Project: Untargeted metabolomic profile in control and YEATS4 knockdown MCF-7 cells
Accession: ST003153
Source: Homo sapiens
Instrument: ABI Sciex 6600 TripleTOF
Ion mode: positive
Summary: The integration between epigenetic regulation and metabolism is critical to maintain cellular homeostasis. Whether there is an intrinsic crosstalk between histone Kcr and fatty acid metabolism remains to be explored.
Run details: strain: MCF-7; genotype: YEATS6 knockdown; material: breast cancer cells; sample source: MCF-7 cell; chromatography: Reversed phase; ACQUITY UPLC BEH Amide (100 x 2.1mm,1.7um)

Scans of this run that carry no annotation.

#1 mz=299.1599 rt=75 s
43.020:4 45.035:6 55.054:10 57.033:9 61.031:7 69.034:100 71.050:6 73.035:3 81.035:14 83.053:35 85.029:29 87.046:3 91.059:8 99.049:3 103.040:11 105.074:4 107.088:77 111.046:20 119.089:6 129.059:24 135.084:75 147.073:4

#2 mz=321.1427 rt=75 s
69.037:40 83.052:40 104.143:40 107.088:100 109.100:20 111.055:20 117.009:20 119.052:20 119.855:20 125.043:20 129.055:40 132.980:20 135.086:60 136.038:20 147.107:20 148.183:40 149.031:40 150.145:20 154.839:20 191.199:40 233.203:40 311.305:40

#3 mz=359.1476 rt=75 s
43.000:11 45.036:22 73.030:33 114.092:22 117.058:33 122.162:11 129.059:11 131.055:11 132.058:11 138.827:11 140.079:22 158.033:11 159.083:11 173.081:22 179.118:11 182.087:11 185.075:11 226.837:22 243.092:100 285.103:22 286.139:22 325.036:22

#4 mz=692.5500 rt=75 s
86.099:3 184.078:100 551.512:3 692.553:58

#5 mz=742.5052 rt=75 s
182.837:2 184.076:100 185.082:2 186.149:2 187.015:2 188.183:2 192.094:2 193.100:2 194.123:2 199.067:2 256.001:2 277.900:2 469.373:5 498.957:5 501.255:5 599.528:5 600.523:8 601.543:95 661.010:5 683.444:12 692.545:36 730.581:5

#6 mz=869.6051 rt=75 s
184.074:56 359.904:14 362.976:14 365.764:14 382.145:14 382.884:14 385.841:14 387.715:14 388.011:14 388.656:14 389.075:14 510.180:28 574.466:28 601.536:79 683.429:28 728.592:56 742.301:28 742.585:56 776.833:28 800.791:28 851.599:28 869.615:100

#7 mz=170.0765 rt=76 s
58.051:7 68.051:7 77.023:7 89.042:13 92.058:7 93.058:20 99.030:7 116.053:33 117.061:7 122.968:7 128.056:13 131.038:7 141.030:7 142.063:13 143.068:50 148.034:7 151.118:7 152.011:7 153.050:52 154.050:13 155.091:7 170.077:100

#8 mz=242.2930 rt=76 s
41.041:10 43.055:10 46.066:31 55.952:10 57.075:20 64.995:10 68.048:10 71.091:20 90.065:10 91.059:10 96.958:10 107.061:10 109.069:10 116.052:10 118.945:10 119.901:10 121.912:10 125.898:10 128.121:10 130.065:10 142.165:10 242.295:100

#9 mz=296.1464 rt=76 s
57.035:4 59.051:2 69.039:2 87.050:2 101.062:2 117.851:2 136.067:2 149.031:6 150.080:12 164.095:100 208.207:2 240.089:2 242.295:2 250.842:2 266.970:2 296.147:6

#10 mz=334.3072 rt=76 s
44.053:4 70.065:11 84.082:7 86.103:7 88.081:7 102.092:4 103.138:4 114.142:4 132.105:11 137.033:4 141.077:4 144.069:7 146.122:7 164.101:7 228.240:43 232.894:7 236.762:7 263.920:7 272.264:75 316.291:7 317.124:7 334.309:100

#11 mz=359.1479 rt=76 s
45.036:25 73.033:25 117.058:50 130.071:13 134.098:13 135.097:13 136.854:13 137.822:13 151.808:13 152.070:13 152.923:13 167.097:13 172.097:13 173.080:13 180.968:13 214.105:25 243.097:100 272.280:25 285.105:50 334.309:25 341.106:25 342.119:25

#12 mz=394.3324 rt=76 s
76.904:29 113.063:29 116.857:29 122.857:14 126.133:14 127.116:29 132.964:14 135.051:14 138.816:14 140.147:29 141.140:14 141.819:14 148.038:14 148.837:14 184.078:43 212.832:29 244.235:43 288.256:58 333.410:29 374.184:29 377.270:43 394.329:100

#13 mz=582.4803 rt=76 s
145.162:7 148.807:7 150.874:7 153.099:7 167.119:7 167.888:7 169.989:7 182.193:7 185.222:7 187.859:7 188.845:7 195.001:7 199.197:7 208.207:7 208.791:14 209.249:7 291.721:14 298.945:14 316.326:7 316.896:7 399.421:14 582.480:100

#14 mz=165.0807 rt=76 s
41.038:18 43.018:28 45.033:46 55.055:18 57.036:37 59.051:18 64.925:18 69.034:100 73.028:18 77.041:18 83.052:18 85.032:28 87.059:18 92.050:18 93.038:28 109.079:18 117.064:18 120.085:18 122.097:37 126.830:18 135.135:18 138.176:18

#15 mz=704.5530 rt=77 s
184.080:100 704.554:75

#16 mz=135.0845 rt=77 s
41.908:8 43.997:8 44.908:8 47.944:8 48.068:8 51.026:8 62.012:10 65.041:30 77.043:20 79.060:20 80.049:10 91.059:100 92.067:10 97.084:10 105.076:20 107.057:20 108.095:10 117.050:10 119.070:10 119.912:10 130.985:10 131.961:10

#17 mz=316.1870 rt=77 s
43.019:5 55.053:5 57.036:9 61.030:7 65.039:5 69.034:92 71.050:5 73.028:5 83.052:33 85.031:15 87.049:12 91.055:7 99.049:9 101.062:5 103.044:7 107.088:85 111.049:27 119.089:7 129.057:49 135.086:100 147.072:7 165.080:9

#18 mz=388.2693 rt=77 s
45.036:24 55.046:5 57.072:10 83.054:5 88.070:5 89.061:100 90.040:5 101.061:10 111.050:14 113.059:5 119.067:5 124.953:5 129.062:14 133.089:34 135.089:5 145.103:5 147.073:10 152.028:5 158.836:5 169.788:5 177.119:10 197.784:10

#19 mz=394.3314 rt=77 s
56.051:22 89.061:22 127.901:11 128.827:11 129.055:11 131.054:11 132.079:11 133.091:22 137.066:11 139.824:11 146.129:11 151.080:11 153.895:11 155.153:11 184.082:33 244.233:44 271.981:22 288.273:44 332.295:22 377.290:22 383.862:22 394.326:100

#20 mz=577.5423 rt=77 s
67.057:6 69.069:6 81.072:10 83.091:6 95.089:6 109.104:6 123.114:6 135.122:6 137.143:10 159.191:3 163.137:3 163.948:3 167.212:3 176.911:3 177.179:3 181.846:3 183.901:3 191.800:3 239.256:6 265.267:10 545.794:6 577.542:100

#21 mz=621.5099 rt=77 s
155.072:17 161.978:17 166.054:34 177.117:17 184.080:68 185.075:17 197.053:17 207.081:17 210.154:17 217.999:17 219.206:17 235.216:17 242.729:17 248.183:17 252.872:17 260.153:17 263.968:17 264.327:17 283.738:34 346.221:34 577.542:68 621.512:100

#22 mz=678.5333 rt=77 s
86.098:3 184.080:100 678.541:39

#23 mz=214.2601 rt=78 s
41.039:40 43.055:40 44.049:20 46.068:40 50.031:20 57.068:60 62.090:20 68.016:20 71.083:20 72.085:40 72.940:20 74.050:20 78.945:40 81.073:20 83.063:40 87.109:20 89.045:20 92.098:20 95.015:20 145.934:40 177.931:40 214.263:100

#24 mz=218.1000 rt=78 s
41.041:7 42.035:2 43.055:11 44.051:8 55.054:2 57.071:12 70.068:30 71.086:8 88.078:28 91.055:3 102.095:9 106.088:17 118.068:12 128.051:3 130.068:5 144.080:3 145.079:100 146.068:4 147.058:23 157.082:12 173.076:9 200.208:9

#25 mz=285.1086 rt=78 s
55.057:22 70.066:22 81.072:22 97.012:34 101.130:11 105.077:11 106.086:22 118.071:22 121.103:22 130.071:22 145.081:56 147.060:22 159.090:22 171.103:22 186.110:22 200.206:22 214.105:100 218.221:22 242.096:56 263.763:22 268.186:22 285.112:95

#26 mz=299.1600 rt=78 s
43.020:4 45.034:4 55.055:5 57.034:10 61.029:8 69.035:100 71.051:8 73.030:4 81.035:5 83.050:38 85.029:30 87.045:10 91.057:10 99.045:7 103.041:13 105.071:4 107.089:85 111.047:25 119.092:4 129.059:21 135.084:74 136.066:4

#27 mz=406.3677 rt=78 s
69.034:33 71.051:9 83.053:9 85.027:9 91.057:9 95.085:9 103.043:9 107.089:22 111.049:13 119.155:4 120.078:4 125.975:4 129.059:4 135.087:56 136.074:4 137.073:4 217.142:9 256.269:13 300.305:48 311.210:9 344.327:18 406.369:100

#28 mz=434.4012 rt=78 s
64.917:10 71.074:5 74.040:5 113.093:5 119.087:10 120.092:10 120.970:5 121.099:5 124.862:5 125.977:5 131.084:5 133.837:5 135.079:5 136.064:100 149.011:5 150.971:5 220.832:10 328.328:31 363.903:10 372.362:15 406.381:10 434.396:94

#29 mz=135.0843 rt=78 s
40.052:8 42.932:8 43.924:10 44.947:8 46.000:8 46.912:8 49.991:8 51.026:8 53.067:8 54.050:8 58.972:10 65.043:29 77.041:20 79.060:20 80.057:10 91.057:100 92.066:20 105.078:29 107.050:29 117.043:10 123.881:10 133.052:10

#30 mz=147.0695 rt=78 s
41.040:17 43.021:17 46.936:17 48.944:17 64.929:100 65.041:50 66.934:17 77.041:67 78.034:17 79.056:34 84.048:34 85.001:17 91.060:17 92.062:17 99.959:17 104.065:17 105.045:17 105.953:34 106.070:17 116.062:34 119.064:34 130.036:34

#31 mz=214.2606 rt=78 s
41.041:28 43.054:55 46.066:69 57.074:55 70.065:14 71.086:41 73.952:14 77.045:14 80.055:14 81.076:14 82.029:14 84.046:14 90.875:14 93.073:14 96.033:14 105.945:14 106.994:14 112.074:14 114.946:14 116.037:14 133.966:28 214.263:100

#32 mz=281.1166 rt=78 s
69.069:11 81.048:7 82.043:7 87.046:7 91.059:7 97.103:7 102.041:4 105.051:4 107.085:15 111.056:4 122.076:36 123.085:100 135.086:15 136.061:11 149.029:22 150.031:22 151.030:20 165.081:15 194.765:7 202.056:7 203.054:7 214.257:7

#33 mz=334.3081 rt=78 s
45.020:4 59.922:4 70.063:4 75.906:4 90.101:4 95.089:4 98.117:4 99.137:4 115.056:4 118.977:4 123.085:8 130.065:4 132.100:11 138.025:4 146.125:8 148.964:4 150.097:4 210.919:8 228.240:11 272.266:100 316.289:8 334.306:60

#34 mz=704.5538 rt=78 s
184.080:100 704.554:76

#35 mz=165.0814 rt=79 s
40.989:25 43.018:50 45.035:50 47.017:25 53.043:25 57.040:25 61.029:50 61.926:25 64.927:25 67.896:25 69.035:100 71.047:50 73.030:25 80.050:25 83.052:75 85.029:50 92.029:25 93.027:25 94.059:25 96.047:25 108.085:25 160.062:50

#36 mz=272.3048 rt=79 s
43.057:30 44.052:30 57.072:60 58.066:30 61.031:30 62.062:45 71.087:76 74.044:30 75.028:100 83.090:30 85.103:45 94.067:15 95.058:15 97.109:15 100.125:15 104.080:15 105.055:15 110.041:15 111.129:15 115.953:15 117.076:15 272.303:60

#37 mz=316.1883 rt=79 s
43.020:3 45.034:3 55.054:3 57.034:4 61.029:6 69.035:52 71.050:3 81.035:3 83.052:19 85.030:21 87.044:7 91.056:3 99.046:8 103.041:10 107.089:61 111.047:32 119.086:3 129.055:33 135.084:100 147.068:17 165.080:4 256.122:3

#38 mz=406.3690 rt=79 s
95.085:6 101.065:6 103.001:6 119.038:3 119.855:3 127.037:3 128.889:3 130.108:3 137.921:3 140.070:3 146.127:6 148.837:3 149.837:6 153.090:3 178.152:3 178.810:3 184.082:3 256.275:9 300.307:31 344.327:15 388.359:6 406.366:100

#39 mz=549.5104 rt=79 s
45.047:10 69.070:15 71.050:10 95.088:10 117.093:10 123.116:15 137.140:5 137.915:5 140.165:5 141.892:5 147.964:5 151.154:5 159.098:5 163.130:5 171.156:5 172.108:5 217.866:10 331.148:10 375.389:10 406.363:21 438.671:10 549.503:100

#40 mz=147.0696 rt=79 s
41.039:9 44.034:9 53.045:9 55.022:19 59.091:9 64.929:100 65.044:9 73.016:9 77.044:19 78.019:9 79.057:9 84.052:28 85.040:9 90.923:9 91.057:28 92.052:37 93.072:9 96.074:9 104.067:28 119.066:28 129.052:37 130.042:28

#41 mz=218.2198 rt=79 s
41.040:6 43.055:23 44.051:10 45.035:4 57.070:15 58.996:2 70.066:42 71.088:17 88.077:51 102.095:12 106.088:28 118.068:13 128.051:2 130.071:4 145.081:100 146.062:5 147.059:25 157.082:10 173.074:3 174.191:9 200.208:15 218.218:40

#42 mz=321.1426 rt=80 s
88.075:16 106.059:8 107.089:8 113.115:8 122.024:8 123.120:8 126.857:8 127.067:8 130.026:8 132.055:8 145.079:31 146.061:8 147.059:16 149.024:8 149.137:8 152.023:8 152.123:8 156.043:8 156.985:8 218.223:16 229.243:24 321.146:100

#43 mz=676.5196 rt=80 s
127.165:3 184.080:100 313.182:3 321.151:5 393.667:3 535.490:11 613.921:3

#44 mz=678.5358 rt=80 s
184.078:100 678.529:37

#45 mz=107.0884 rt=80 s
41.042:2 42.042:4 42.971:2 43.941:2 45.040:2 47.913:2 48.995:2 50.016:4 51.025:20 53.040:11 55.017:10 63.023:6 65.040:33 77.040:100 78.047:4 79.056:16 81.038:6 89.042:4 91.057:30 95.047:4 103.060:4 105.048:4

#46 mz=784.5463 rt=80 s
184.080:100 185.082:4

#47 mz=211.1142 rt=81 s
43.019:4 58.068:5 59.050:4 60.052:4 68.053:7 70.066:100 86.060:59 91.016:4 93.072:4 96.043:4 98.061:40 106.012:4 112.053:4 114.056:49 117.058:5 124.850:4 130.069:4 132.084:4 134.063:7 152.076:7 184.089:5 211.115:41

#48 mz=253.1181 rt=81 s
57.071:24 59.054:16 69.046:40 71.053:16 81.047:52 85.068:16 97.030:24 98.989:16 101.061:24 111.056:16 117.058:16 145.081:24 157.082:52 173.072:24 179.112:16 181.081:16 182.087:16 185.073:16 196.062:16 197.069:16 209.088:16 253.117:100

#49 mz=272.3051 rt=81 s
41.039:15 43.054:38 44.052:15 57.071:100 58.066:23 62.059:79 70.066:15 71.087:46 75.028:48 81.076:15 83.089:23 85.104:38 88.078:23 97.101:15 104.069:23 107.087:15 109.072:15 121.106:15 167.148:15 174.996:15 208.215:23 272.307:69

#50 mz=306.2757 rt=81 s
45.034:7 57.071:7 70.066:20 71.089:7 73.066:7 88.079:23 102.093:11 118.853:7 132.106:14 145.082:7 146.127:7 151.078:7 156.187:4 174.181:7 200.210:94 244.237:100 258.277:7 265.127:7 283.127:7 288.134:14 294.360:7 301.238:7

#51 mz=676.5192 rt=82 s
184.082:100 535.500:12 676.524:34

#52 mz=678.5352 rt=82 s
184.078:100 678.529:42

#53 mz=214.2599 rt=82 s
44.962:33 46.068:100 47.898:33 57.070:67 71.088:33 89.103:33 95.007:33 108.106:33 116.948:33 133.967:33 149.160:29 150.985:33 151.832:29 152.890:29 154.906:29 155.888:29 156.141:33 161.140:29 162.832:29 162.990:29 164.002:29 164.825:29

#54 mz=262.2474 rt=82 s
43.055:8 57.072:8 70.067:11 71.088:6 72.083:6 88.079:42 102.092:26 105.034:4 132.105:4 156.175:4 200.206:100 214.263:4 244.233:10 262.249:30

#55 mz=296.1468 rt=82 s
41.040:3 45.035:3 57.036:3 59.052:6 87.048:5 88.078:3 101.065:3 103.023:5 133.058:3 136.064:17 149.028:6 150.081:6 164.099:100 200.210:5 262.254:5

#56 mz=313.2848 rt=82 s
85.103:50 91.057:75 105.070:25 109.098:25 118.013:25 126.860:25 128.090:50 134.080:25 136.077:25 141.097:25 145.079:25 148.815:25 149.024:50 153.919:25 163.121:25 164.102:100 164.820:25 167.130:25 170.082:25 179.069:25 182.182:50 183.061:25

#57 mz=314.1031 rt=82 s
70.070:20 84.958:8 85.068:8 95.093:4 97.029:32 100.083:4 101.127:4 104.019:4 107.095:4 111.121:4 114.018:4 119.099:4 123.102:4 125.062:4 136.066:100 146.120:8 162.085:8 164.070:8 178.077:8 197.075:8 223.982:8 296.360:8

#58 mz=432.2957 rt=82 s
45.036:7 47.041:2 69.039:5 85.029:5 87.043:5 89.063:29 89.877:5 99.045:7 107.087:7 119.087:100 129.060:9 131.076:5 133.089:37 135.084:27 136.064:5 147.077:5 177.122:5 184.078:5 190.125:5 212.225:5 299.864:5 415.268:5

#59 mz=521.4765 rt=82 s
67.055:34 71.087:34 102.122:34 119.092:34 123.120:17 125.048:17 126.834:17 137.133:17 147.065:17 152.887:17 171.112:17 174.185:17 209.066:17 209.196:34 213.969:17 229.098:17 268.011:34 284.107:34 309.012:34 312.270:34 342.811:34 521.469:100

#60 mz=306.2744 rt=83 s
43.053:6 56.052:6 70.067:9 71.086:9 72.081:6 73.070:9 86.097:6 88.079:9 92.938:6 102.096:15 132.108:12 137.817:6 146.124:9 156.185:6 164.115:6 182.197:6 200.206:80 204.073:6 205.811:6 244.237:100 288.125:19 288.270:12

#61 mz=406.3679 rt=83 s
61.961:1 86.099:1 89.945:1 114.097:1 132.111:1 146.125:2 176.140:1 184.084:1 190.151:1 212.258:1 218.865:1 222.051:1 244.237:1 256.269:3 300.300:35 304.199:1 315.704:1 335.196:1 335.968:1 344.330:18 364.209:1 406.372:100

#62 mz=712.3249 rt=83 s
66.944:4 76.104:4 88.074:4 119.087:4 136.066:17 137.844:4 146.125:4 154.170:4 163.046:4 184.082:15 203.192:4 248.085:4 261.235:4 285.248:8 286.060:4 298.107:65 300.300:6 337.893:4 342.278:4 406.372:10 523.480:6 571.495:100

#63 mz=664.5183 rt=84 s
125.002:3 177.121:3 184.080:100 185.079:3 321.254:3 440.227:3 495.295:4 496.287:11 523.480:13 551.357:9 552.344:25 607.417:6 608.425:56 632.459:3 646.436:4 647.458:3
